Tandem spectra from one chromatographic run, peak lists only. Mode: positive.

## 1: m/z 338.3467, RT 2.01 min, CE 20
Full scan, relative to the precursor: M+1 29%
67.0574=7;69.0726=34;71.0884=19;81.0732=17;83.0887=34;85.1044=11;86.0634=7;93.0728=9;95.0890=22;97.0684=7;97.1047=31;100.0793=11;107.0895=7;109.1047=16;111.0842=9;111.1210=13;114.0952=14;121.1056=14;123.1211=8;125.1002=7;128.1114=9;135.1207=13;142.1272=6;149.1375=6;303.3103=8;319.3058=6;321.3224=16;338.3482=100

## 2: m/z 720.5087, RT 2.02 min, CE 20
81.0731=8;87.0840=8;89.0630=45;101.0629=8;101.0998=20;103.0790=31;115.1152=18;117.0949=10;131.1113=9;133.0903=44;145.1269=25;147.1063=31;159.1426=20;161.1222=11;163.1538=8;173.1374=11;177.1174=16;189.1539=10;191.1333=17;203.1695=9;205.1498=11;209.1593=8;228.2013=14;244.1962=22;427.2773=8;683.4478=10;718.5180=30;720.5156=100

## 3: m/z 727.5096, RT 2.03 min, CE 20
87.0478=6;87.0836=7;89.0630=60;95.0886=6;101.0630=10;101.0997=22;103.0790=33;115.1158=17;117.0948=10;129.0941=7;131.1109=13;133.0900=44;145.1270=26;147.1060=26;159.1429=20;161.1225=10;177.1168=16;189.1542=10;191.1331=14;203.1695=9;205.1489=10;235.1594=5;244.1964=8;249.1763=6;376.2672=5;724.8499=5;725.5140=10;727.5161=100

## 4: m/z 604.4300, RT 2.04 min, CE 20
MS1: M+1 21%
87.0473=12;87.0837=14;89.0629=100;101.0632=18;101.0997=28;103.0789=65;115.1153=19;117.0942=13;129.0950=10;131.1109=13;133.0902=84;145.1266=29;147.1060=59;159.1422=25;161.1216=15;177.1172=26;189.1539=11;191.1331=29;203.1689=11;205.1485=14;235.1590=8;587.4111=8;593.9264=17;594.4258=9;594.9190=10;602.4376=96;602.7677=8;604.4341=89

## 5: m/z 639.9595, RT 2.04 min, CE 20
73.0680=7;87.0475=16;87.0834=12;89.0629=100;101.0633=10;101.0998=33;103.0793=47;115.1156=16;117.0950=14;129.0949=11;131.1113=11;133.0903=74;134.0930=7;145.1270=24;147.1060=42;159.1426=19;161.1223=12;177.1173=30;189.1526=12;191.1325=19;203.1701=12;205.1491=10;235.1604=9;630.9450=12;631.4431=12;631.9471=7;637.4540=12;639.9596=94

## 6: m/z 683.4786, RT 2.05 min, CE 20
87.0477=9;87.0835=9;89.0631=64;101.0629=9;101.0999=22;103.0788=40;115.1156=16;117.0944=12;129.0944=10;131.1114=10;133.0902=46;145.1267=24;147.1060=32;159.1424=20;161.1223=10;177.1175=21;189.1530=9;191.1328=17;203.1693=8;205.1493=6;235.1589=7;663.4625=10;664.4644=17;674.9728=6;680.8158=7;681.1480=8;681.4854=14;683.4886=100

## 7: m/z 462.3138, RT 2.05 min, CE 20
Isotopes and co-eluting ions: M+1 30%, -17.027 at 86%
69.0730=6;89.0630=18;103.0789=8;125.1004=8;133.0903=9;147.1058=5;171.1064=20;189.1176=9;257.1808=64;258.1839=9;427.2767=100;428.2803=28;445.2877=29;446.2926=7

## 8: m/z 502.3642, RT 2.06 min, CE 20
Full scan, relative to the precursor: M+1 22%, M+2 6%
85.0682=6;87.0468=13;87.0841=8;89.0630=100;101.0632=13;101.0999=19;103.0789=60;115.1162=11;117.0952=11;129.0950=7;133.0901=57;145.1268=14;147.1064=43;159.1426=9;161.1222=11;177.1175=11;189.1532=5;191.1329=14;205.1485=11;485.3404=34;486.3423=9;491.8545=11;492.3562=5;492.8492=12;493.3501=6;500.3606=15;500.3766=15;502.3671=77

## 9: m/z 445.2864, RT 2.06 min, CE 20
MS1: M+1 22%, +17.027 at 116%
69.0726=10;73.0674=7;83.0886=7;87.0471=9;89.0631=100;90.0663=8;101.0624=9;101.1007=13;103.0789=40;117.0949=9;125.1005=19;129.0953=6;133.0903=45;147.1057=27;171.1061=20;177.1169=14;189.1174=15;191.1330=13;239.1689=7;243.1642=21;257.1803=75;258.1839=10;413.2586=57;414.2640=7;427.2787=64;428.2838=16;431.2694=15;434.8021=8

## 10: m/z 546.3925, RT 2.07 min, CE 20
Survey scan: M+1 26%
85.0683=5;87.0467=10;87.0836=9;89.0631=100;101.0633=13;101.0997=19;103.0788=48;115.1162=9;117.0951=9;129.0953=6;131.1113=6;133.0901=65;145.1270=18;147.1059=39;159.1427=12;161.1219=7;177.1171=19;189.1536=6;191.1326=21;205.1487=9;529.3677=15;530.3699=5;535.8829=12;536.3841=9;536.8736=12;537.3740=6;544.3972=37;546.3941=77

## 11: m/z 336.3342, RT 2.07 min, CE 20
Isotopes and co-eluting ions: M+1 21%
67.0572=37;69.0728=100;71.0885=50;81.0727=52;83.0887=94;85.1041=19;86.0629=21;93.0729=24;95.0891=85;97.0681=31;97.1048=93;100.0792=30;107.0894=33;109.1052=47;111.0843=22;111.1202=37;114.0954=36;121.1053=32;123.1210=22;125.0998=21;128.1111=27;135.1208=31;142.1271=16;149.1371=24;303.3102=19;319.3060=36;321.3206=40;336.3323=42

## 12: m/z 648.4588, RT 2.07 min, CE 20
87.0472=11;87.0834=9;89.0629=75;101.0631=13;101.0995=21;103.0789=45;115.1150=13;117.0948=10;129.0954=8;131.1109=9;133.0901=60;145.1265=21;147.1059=40;159.1419=17;161.1219=11;177.1168=22;189.1540=8;191.1325=19;205.1489=10;235.1585=7;310.3169=32;311.3188=8;338.3482=40;339.3508=9;645.9734=7;646.4648=100;646.7962=11;648.4611=83

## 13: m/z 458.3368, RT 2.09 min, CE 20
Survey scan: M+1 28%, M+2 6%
69.0725=5;87.0470=10;87.0837=6;89.0630=78;97.1047=5;101.0632=14;101.0992=12;103.0790=73;115.1152=6;117.0951=12;125.1006=12;133.0903=32;145.1275=10;147.1060=33;159.1420=6;161.1219=13;171.1064=21;177.1178=5;189.1176=10;191.1328=9;205.1486=9;257.1803=66;427.2762=100;441.3131=58;442.3153=11;445.2871=23;456.3260=7;458.3408=61

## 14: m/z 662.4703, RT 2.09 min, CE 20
73.0676=6;87.0472=14;87.0835=10;89.0630=91;101.0631=13;101.0998=24;103.0790=54;115.1156=10;117.0943=17;129.0953=12;131.1108=10;133.0901=69;145.1270=26;147.1061=49;148.1104=6;159.1421=21;161.1220=12;177.1172=25;189.1530=11;191.1324=27;203.1689=10;205.1482=12;221.1430=6;235.1595=8;249.1759=6;660.4769=59;660.8118=10;662.4734=100

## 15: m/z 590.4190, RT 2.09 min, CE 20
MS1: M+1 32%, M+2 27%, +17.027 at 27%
87.0471=12;87.0836=11;89.0630=100;101.0631=15;101.0994=21;103.0790=52;115.1161=11;117.0948=12;129.0951=9;131.1109=8;133.0902=84;145.1264=19;147.1058=52;159.1433=13;161.1226=12;177.1169=28;191.1332=22;205.1486=7;235.1597=7;557.4639=7;573.3931=12;579.9116=8;580.9038=8;587.4188=8;587.7571=8;587.9326=13;588.4249=62;590.4204=99

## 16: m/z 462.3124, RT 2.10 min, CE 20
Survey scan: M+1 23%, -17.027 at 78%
69.0730=5;89.0629=8;125.0999=11;133.0904=4;171.1062=25;189.1172=12;239.1688=5;257.1802=70;258.1837=11;427.2764=100;428.2793=25;429.2822=4;445.2875=28;446.2897=6

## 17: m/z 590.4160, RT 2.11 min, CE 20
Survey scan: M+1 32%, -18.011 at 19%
87.0470=11;87.0837=8;89.0629=100;101.0631=13;101.0999=19;103.0789=51;115.1160=7;117.0949=11;129.0954=7;131.1112=8;133.0900=79;145.1271=20;147.1058=45;159.1429=10;161.1215=10;177.1169=23;191.1323=23;205.1481=9;557.4641=7;573.3918=12;575.4773=9;579.9117=8;580.9070=7;587.4174=7;587.7535=7;587.9363=8;588.4216=54;590.4203=84

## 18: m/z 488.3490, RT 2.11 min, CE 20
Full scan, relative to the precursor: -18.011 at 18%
73.0679=5;85.0679=5;87.0469=12;87.0841=5;89.0628=100;101.0633=11;101.0993=13;103.0789=43;117.0944=9;126.0952=11;129.0955=5;133.0898=66;134.0930=5;145.1270=9;147.1064=32;161.1221=7;177.1170=11;191.1326=11;205.1484=6;352.1396=13;469.3400=7;471.3251=38;472.3303=10;477.8421=7;478.8302=8;486.3371=10;486.3696=15;488.3504=80

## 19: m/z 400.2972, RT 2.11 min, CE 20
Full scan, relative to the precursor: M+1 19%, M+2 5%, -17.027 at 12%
85.0680=4;87.0483=6;89.0630=96;90.0661=6;101.0634=16;101.1000=8;103.0792=56;117.0959=10;133.0904=40;145.1275=4;147.1066=45;159.1440=4;161.1227=10;191.1335=16;205.1496=13;249.1756=7;338.3484=9;381.2556=4;381.2912=6;383.2703=100;384.2746=16;385.2748=5;398.2817=5;400.2964=22

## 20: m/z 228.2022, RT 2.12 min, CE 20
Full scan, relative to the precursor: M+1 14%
67.0571=48;69.0733=23;81.0728=49;83.0883=34;93.0731=18;95.0888=100;96.0916=11;97.0684=15;97.1051=23;107.0892=12;109.1051=48;111.0837=11;123.1208=12;149.1377=9;175.1530=20;193.1642=12

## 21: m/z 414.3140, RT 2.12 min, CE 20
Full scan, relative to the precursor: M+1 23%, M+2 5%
83.0885=4;85.0683=5;87.0474=9;87.0824=5;89.0629=90;99.0842=5;101.0634=18;101.1001=8;103.0789=84;104.0824=6;115.0787=4;117.0955=18;133.0908=15;143.1108=4;145.1266=11;147.1061=36;161.1218=21;205.1490=11;219.1647=6;229.1491=5;263.1909=4;397.2863=100;398.2896=24;399.2451=4;399.2946=5;412.2984=4;414.3156=38

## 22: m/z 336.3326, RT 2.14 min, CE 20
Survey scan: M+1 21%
67.0569=31;69.0726=95;71.0882=46;81.0731=62;83.0886=100;93.0729=32;95.0891=81;97.0682=24;97.1047=79;100.0790=42;105.0737=17;107.0895=28;109.1049=47;111.1212=32;114.0947=31;119.0894=16;121.1053=35;123.1215=29;125.1006=20;128.1110=32;135.1217=27;139.1157=19;142.1275=17;149.1369=17;317.2168=23;319.3055=51;321.3214=36;336.3314=47

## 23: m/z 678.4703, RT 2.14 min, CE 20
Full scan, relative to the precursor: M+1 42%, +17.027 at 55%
87.0474=8;89.0630=66;101.0629=11;101.0993=11;103.0790=35;115.1153=7;117.0956=7;133.0900=57;145.1268=15;147.1062=35;159.1422=9;161.1223=8;177.1174=21;191.1334=19;205.1480=7;321.3214=7;338.3481=100;339.3517=44;663.4631=17;675.4855=11;675.6905=7;675.8153=12;675.9880=13;676.1465=13;676.4816=53;676.6871=7;676.8127=7;678.4732=57

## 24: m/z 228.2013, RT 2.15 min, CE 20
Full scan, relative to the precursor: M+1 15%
67.0571=31;69.0730=22;79.0567=7;81.0729=45;82.0768=4;83.0886=33;85.0680=7;91.0581=4;93.0735=9;95.0890=100;96.0920=8;97.0685=8;97.1049=33;107.0896=9;109.1052=61;111.0849=9;119.0893=7;123.1214=10;125.0998=4;133.1060=7;137.1009=6;147.1213=6;149.1376=5;151.1528=8;175.1537=24;176.1579=4;193.1647=10;211.1754=4

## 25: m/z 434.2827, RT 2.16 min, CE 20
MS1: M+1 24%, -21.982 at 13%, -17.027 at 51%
89.0628=8;125.0999=7;133.0898=5;171.1059=12;189.1177=6;229.1490=100;230.1525=13;257.1802=18;399.2448=58;400.2484=13;417.2559=9

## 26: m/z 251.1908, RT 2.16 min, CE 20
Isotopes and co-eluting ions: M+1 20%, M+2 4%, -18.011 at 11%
67.0570=51;69.0727=74;87.0468=47;95.0895=47;98.9877=95;101.0634=100;115.0779=39;117.0957=89;149.0654=77;167.0522=100

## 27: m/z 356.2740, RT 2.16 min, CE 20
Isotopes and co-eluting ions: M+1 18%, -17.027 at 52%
67.0567=6;69.0727=12;71.0887=9;81.0735=12;83.0889=9;85.0685=5;87.0470=7;89.0631=74;91.0585=5;93.0732=5;95.0887=7;97.1049=7;101.0630=16;101.0997=5;103.0789=76;107.0900=6;109.1037=6;117.0954=14;119.0897=6;147.1061=40;161.1221=21;205.1487=14;281.2012=6;338.3487=29;339.2442=100;339.3516=10;340.2477=17;341.2206=7

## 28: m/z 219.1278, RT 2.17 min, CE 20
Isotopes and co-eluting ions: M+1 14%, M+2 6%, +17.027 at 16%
69.0358=30;113.0635=100

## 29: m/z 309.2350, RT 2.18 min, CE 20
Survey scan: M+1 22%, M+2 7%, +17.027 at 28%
67.0571=26;69.0730=38;81.0727=37;83.0889=26;95.0891=29;97.1051=34;101.0632=77;103.0793=100;109.1047=22;115.0789=27;117.0952=66;161.1227=53;295.2168=54

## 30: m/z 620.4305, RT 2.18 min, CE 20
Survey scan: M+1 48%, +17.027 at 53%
85.0683=6;87.0477=12;87.0836=9;89.0630=100;90.0666=6;101.0630=12;101.1000=11;103.0794=44;115.1160=8;117.0952=10;129.0956=7;131.0748=6;133.0902=73;145.1275=11;147.1062=38;159.1438=6;161.1220=9;177.1177=24;191.1333=16;205.1488=7;603.4040=9;616.7661=6;617.4389=10;617.7709=7;617.9468=15;618.1065=7;618.4448=52;620.4316=66

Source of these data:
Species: Homo sapiens
MS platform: Bruker Impact II QqTOF
Study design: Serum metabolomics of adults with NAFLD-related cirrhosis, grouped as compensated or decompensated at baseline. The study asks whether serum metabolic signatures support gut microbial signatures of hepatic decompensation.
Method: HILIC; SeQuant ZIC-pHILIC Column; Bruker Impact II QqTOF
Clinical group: compensated NAFLD-related cirrhosis
Material: serum
Run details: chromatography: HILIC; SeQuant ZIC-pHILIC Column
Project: Cirrhosis-related metabolomics study
Repository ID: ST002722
